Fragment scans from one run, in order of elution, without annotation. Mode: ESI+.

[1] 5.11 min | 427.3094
133.0854: 2 | 171.1375: 100 | 172.1416: 14 | 409.2809: 16 | 410.2816: 4

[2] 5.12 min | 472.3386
89.0594: 3 | 133.0860: 4 | 171.1378: 100 | 172.1417: 12 | 453.3055: 17 |
454.3114: 5 | 470.3344: 12

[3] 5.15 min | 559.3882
89.0594: 4 | 133.0858: 6 | 171.1378: 100 | 172.1411: 11 | 177.1122: 3 |
541.3586: 24 | 542.3622: 7 | 559.3886: 14

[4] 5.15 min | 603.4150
89.0597: 6 | 133.0858: 7 | 171.1377: 100 | 172.1410: 12 | 177.1118: 3 |
303.2164: 2 | 585.3877: 17 | 586.3875: 4 | 603.4138: 16

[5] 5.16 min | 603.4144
89.0597: 5 | 133.0855: 6 | 171.1378: 100 | 172.1417: 11 | 177.1116: 3 |
303.2167: 2 | 585.3846: 25 | 586.3885: 8 | 603.4144: 24

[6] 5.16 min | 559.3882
89.0594: 6 | 133.0854: 6 | 171.1377: 100 | 172.1413: 11 | 177.1113: 2 |
541.3586: 17 | 542.3618: 4 | 559.3887: 11

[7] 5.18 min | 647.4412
89.0596: 7 | 133.0858: 7 | 171.1379: 100 | 172.1413: 12 | 177.1121: 3 |
629.4109: 19 | 630.4149: 6 | 647.4402: 33

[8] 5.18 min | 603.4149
89.0596: 6 | 133.0855: 7 | 171.1379: 100 | 172.1411: 12 | 177.1117: 3 |
585.3848: 18 | 586.3889: 6 | 603.4142: 18

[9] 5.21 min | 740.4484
171.1365: 2 | 172.1396: 2 | 595.3326: 3 | 736.5014: 1 | 740.4486: 100

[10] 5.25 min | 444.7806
89.0598: 9 | 127.1197: 3 | 133.0840: 10 | 155.0980: 3 | 166.0863: 2 |
171.1376: 100 | 172.1433: 12 | 177.1133: 2 | 193.0548: 2 | 205.1029: 2 |
229.1453: 3 | 404.1872: 2 | 443.2337: 2 | 443.2639: 4

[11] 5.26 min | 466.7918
89.0595: 19 | 127.1109: 9 | 133.0858: 18 | 166.0919: 3 | 171.1016: 4 |
171.1377: 100 | 172.1415: 9 | 173.1470: 4 | 177.1115: 5 | 373.1382: 4 |
407.2050: 8 | 414.1631: 5 | 455.8011: 5 | 458.2747: 4

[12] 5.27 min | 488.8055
80.0573: 5 | 87.0433: 9 | 89.0599: 5 | 109.1025: 5 | 133.0833: 5 |
171.1370: 100 | 172.1400: 21 | 190.1204: 4 | 199.1352: 5 | 210.1167: 6 |
273.1920: 4 | 351.2148: 4 | 473.1466: 5 | 488.8036: 8

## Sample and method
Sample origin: Homo sapiens
Mass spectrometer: maXis
Study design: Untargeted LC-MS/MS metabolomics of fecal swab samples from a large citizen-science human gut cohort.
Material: feces
Extract: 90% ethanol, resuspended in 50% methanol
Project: AmericanGut3K dataset
